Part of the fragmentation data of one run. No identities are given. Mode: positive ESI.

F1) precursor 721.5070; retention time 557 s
(721.506 999),(720.385 9)

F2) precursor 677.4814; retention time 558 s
(677.480 999),(133.082 8)

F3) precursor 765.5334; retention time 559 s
(765.533 999)

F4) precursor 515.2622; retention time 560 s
(515.262 999),(142.940 68),(395.311 60),(435.303 49),(133.087 37),(239.146 37),(513.344 29)

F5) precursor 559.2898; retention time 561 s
(559.289 999),(439.339 124),(479.335 50),(142.939 33),(440.343 17),(265.104 12),(480.338 11),(455.336 11)

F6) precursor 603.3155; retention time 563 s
(603.315 999),(483.364 87),(484.370 26),(523.359 23)

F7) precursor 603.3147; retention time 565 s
(603.314 999),(483.364 108),(484.368 38),(523.356 28),(600.396 23)

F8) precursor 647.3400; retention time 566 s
(647.339 999),(527.389 46),(528.391 16)

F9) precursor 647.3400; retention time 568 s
(647.339 999),(527.392 46),(528.388 37)

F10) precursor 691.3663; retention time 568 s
(691.365 999),(571.408 35),(591.427 22)

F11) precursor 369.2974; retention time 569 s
(369.298 999),(149.023 409),(91.055 137),(150.025 34),(311.294 33),(92.057 26),(106.087 25)

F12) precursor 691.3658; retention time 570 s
(691.367 999),(325.270 313),(391.187 123),(688.461 38),(591.433 31),(571.413 26),(689.477 26)

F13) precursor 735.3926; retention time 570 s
(735.390 999),(369.296 253),(391.186 47),(370.302 38),(634.459 33),(732.492 32)

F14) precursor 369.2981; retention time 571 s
(149.024 999),(369.297 950),(91.055 396),(150.027 92),(92.056 49),(324.328 36),(151.028 32),(121.028 26),(352.391 25)

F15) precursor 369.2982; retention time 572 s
(369.298 999),(149.024 320),(91.054 147),(150.027 34),(92.060 26),(352.398 12)

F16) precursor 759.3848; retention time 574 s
(391.187 999),(184.073 305),(392.192 245),(369.296 206),(279.062 147),(677.483 75),(370.302 53),(393.196 51)

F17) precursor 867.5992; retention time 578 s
(867.600 999),(782.988 27)

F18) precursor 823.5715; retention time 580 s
(823.572 999),(738.957 28)

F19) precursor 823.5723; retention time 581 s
(823.572 999),(133.085 14)

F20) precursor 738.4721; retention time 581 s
(738.471 999),(735.519 610),(736.525 422),(177.113 86),(133.085 83),(421.232 57),(144.076 55),(166.088 51),(188.101 38)

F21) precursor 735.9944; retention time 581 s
(133.084 999),(177.110 739),(188.103 701),(166.090 679),(144.076 672),(377.213 488),(210.117 472),(322.237 415),(254.140 384),(421.237 371)

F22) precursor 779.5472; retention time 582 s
(779.546 999),(184.073 38),(391.184 19)

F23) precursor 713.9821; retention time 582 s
(133.085 999),(166.089 965),(177.113 965),(144.077 720),(333.187 630),(377.217 619),(188.101 462),(311.295 398),(210.113 395),(221.139 387),(175.095 315),(479.248 302)

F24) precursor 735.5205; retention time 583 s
(735.520 999),(133.085 46),(178.114 29),(184.071 26),(144.076 25),(732.567 24)

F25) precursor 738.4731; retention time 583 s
(735.522 999),(736.525 648),(738.473 316),(133.087 56),(166.092 44),(144.078 38),(283.266 35)

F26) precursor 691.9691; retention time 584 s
(177.113 999),(133.087 981),(144.077 699),(377.213 635),(166.088 547),(421.235 454),(333.190 377),(131.070 367),(188.103 327),(287.144 297),(221.137 295)

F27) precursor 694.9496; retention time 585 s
(694.946 999),(692.499 463),(691.495 359),(166.091 92),(377.214 64),(144.077 56),(133.087 52),(177.114 46),(311.293 44),(188.105 40),(375.204 35)

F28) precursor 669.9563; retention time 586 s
(177.113 999),(133.084 562),(311.295 445),(188.104 423),(166.091 356),(144.077 326),(283.263 209),(377.217 208),(178.117 203),(312.299 195),(333.189 180),(221.135 132),(146.095 129),(131.069 123),(419.229 122),(313.306 120),(421.237 109)

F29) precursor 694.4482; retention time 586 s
(691.495 999),(692.500 689),(694.447 352),(144.077 33),(133.085 19),(311.293 18),(177.114 16),(283.266 16)

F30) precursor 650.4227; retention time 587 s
(650.422 999),(647.470 599),(648.472 440),(177.112 47),(133.086 47),(166.089 43),(144.077 42),(333.189 36),(377.210 36),(221.138 21),(117.091 20),(479.252 20),(421.248 18),(188.104 17)

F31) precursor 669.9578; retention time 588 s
(283.264 999),(311.295 489),(133.087 390),(284.268 377),(177.113 213),(312.300 186),(144.079 180),(377.214 157),(166.094 112),(221.136 106),(188.105 92)

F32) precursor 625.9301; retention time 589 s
(283.263 999),(133.086 810),(177.113 556),(166.090 482),(144.077 320),(377.213 319),(188.103 292),(333.191 257),(124.081 245),(289.166 232),(284.266 203),(485.355 177),(221.138 168),(122.066 153),(232.125 142),(375.200 137)

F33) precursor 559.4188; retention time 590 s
(559.418 999),(557.374 15)

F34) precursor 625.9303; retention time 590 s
(283.263 999),(133.086 434),(284.265 282),(188.102 270),(166.090 187),(177.114 184),(144.077 161),(333.188 132),(221.138 106),(377.214 100),(421.242 84),(419.225 84),(178.116 80),(595.324 79)

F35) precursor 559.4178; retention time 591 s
(559.417 999),(557.361 22)

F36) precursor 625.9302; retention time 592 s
(283.263 999),(133.088 342),(188.098 175),(177.110 169),(284.263 169),(144.076 154),(333.186 142),(166.092 126)

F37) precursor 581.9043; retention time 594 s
(283.263 999),(133.086 934),(177.113 579),(166.090 415),(377.212 388),(144.079 354),(221.139 301),(333.188 250),(419.226 227),(210.111 195),(102.068 181),(569.315 176),(178.114 175),(155.098 153)

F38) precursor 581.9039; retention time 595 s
(283.262 999),(177.113 967),(133.086 958),(569.314 623),(166.090 597),(144.078 533),(377.217 480),(485.351 428),(102.064 350),(421.238 326)

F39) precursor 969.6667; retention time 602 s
(969.667 999)

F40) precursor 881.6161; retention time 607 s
(881.617 999),(133.086 65)

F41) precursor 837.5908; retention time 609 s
(837.591 999),(133.093 18)

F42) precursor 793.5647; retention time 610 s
(793.564 999),(184.078 20)

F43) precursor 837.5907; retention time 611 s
(837.591 999),(837.473 64)

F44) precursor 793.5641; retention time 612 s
(793.563 999),(793.436 64)

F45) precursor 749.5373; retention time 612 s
(749.537 999),(184.073 17),(649.461 15)

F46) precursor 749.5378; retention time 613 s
(749.537 999),(749.408 79),(748.534 13),(749.958 13)

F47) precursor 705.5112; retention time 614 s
(705.512 999),(184.076 17)

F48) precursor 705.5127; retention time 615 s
(705.512 999),(184.072 25)

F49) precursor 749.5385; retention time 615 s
(749.537 999),(747.480 31)

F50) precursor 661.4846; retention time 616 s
(661.485 999),(661.349 16),(660.466 14)

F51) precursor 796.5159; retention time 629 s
(796.515 999),(166.090 91),(133.088 83),(177.112 81),(210.116 81),(188.103 80),(144.080 51),(397.324 48),(421.235 46),(221.140 35)

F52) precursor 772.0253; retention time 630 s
(133.086 999),(177.113 753),(166.090 713),(144.077 686),(377.216 601),(188.103 561),(221.137 383),(184.074 326),(397.327 290),(210.115 286),(347.168 278),(513.377 273),(745.410 269),(485.334 250),(375.202 229),(421.239 229),(155.099 221)

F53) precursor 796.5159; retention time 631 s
(796.514 999),(177.110 106),(133.086 88),(144.079 63),(166.092 53)

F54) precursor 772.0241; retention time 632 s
(133.088 999),(177.113 924),(166.091 455),(188.103 397),(144.077 327),(421.238 273),(221.135 265),(210.116 260),(377.214 249),(463.254 234),(265.164 217),(314.245 212),(184.075 185),(297.318 168)

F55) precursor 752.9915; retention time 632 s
(752.990 999),(166.091 84),(144.076 62),(188.103 58),(177.112 46),(133.086 41),(289.169 27),(232.126 27),(333.192 26),(750.016 25),(377.215 23),(265.165 22),(221.138 19)

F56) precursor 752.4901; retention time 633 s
(752.488 999),(177.112 70),(133.087 45),(377.214 42),(188.102 39),(144.078 35),(421.241 33),(333.195 29),(166.091 27),(210.115 25),(529.380 14),(657.367 14),(341.340 14),(375.201 14),(750.507 14),(221.143 14),(750.013 13),(422.250 13)

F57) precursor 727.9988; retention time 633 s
(177.111 999),(144.077 837),(133.086 762),(166.089 702),(188.104 457),(333.190 380),(377.216 234),(276.160 227),(221.137 223),(254.141 213),(353.305 203),(161.117 190),(471.333 182),(421.243 174),(117.091 171)

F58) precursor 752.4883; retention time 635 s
(752.486 999),(133.087 62),(177.114 48),(333.189 44),(144.078 42),(166.090 42),(708.458 36),(188.101 36),(750.510 36),(377.217 35),(749.522 34),(421.245 29)

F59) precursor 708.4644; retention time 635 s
(708.462 999),(177.110 71),(133.085 47),(144.077 36),(377.216 27),(188.104 21),(289.162 21),(166.089 21),(311.294 20),(421.242 20),(513.370 20),(184.075 19),(309.281 18),(232.129 15),(124.080 15),(221.141 15)

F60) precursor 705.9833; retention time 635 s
(133.087 999),(177.114 812),(144.076 778),(166.089 636),(377.212 591),(421.241 334),(210.116 315),(188.103 270),(221.138 258),(333.189 243),(232.130 227),(199.127 211),(184.075 205),(331.171 200)

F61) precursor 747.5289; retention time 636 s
(747.522 999),(133.086 62),(177.111 62),(312.299 61),(184.074 43),(744.506 43),(311.294 37),(743.982 37),(144.079 36),(313.301 32),(166.089 31),(221.134 29)

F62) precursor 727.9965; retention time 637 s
(133.085 999),(311.297 738),(166.090 672),(188.101 621),(144.076 612),(177.113 524),(221.140 435),(377.212 422),(333.188 385),(378.237 349),(117.093 280),(210.115 237),(371.233 228)

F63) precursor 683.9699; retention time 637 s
(133.086 999),(177.111 769),(144.077 639),(166.089 558),(377.219 339),(311.295 306),(188.102 303),(333.190 303),(221.138 302),(210.117 252),(341.336 186),(421.244 181),(419.223 163),(487.322 148),(683.970 143),(232.126 138),(657.366 138),(283.262 130)

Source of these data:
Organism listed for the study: Homo sapiens
Instrument: maXis
This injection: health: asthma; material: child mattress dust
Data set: Mattress Dust
Tags: asthma
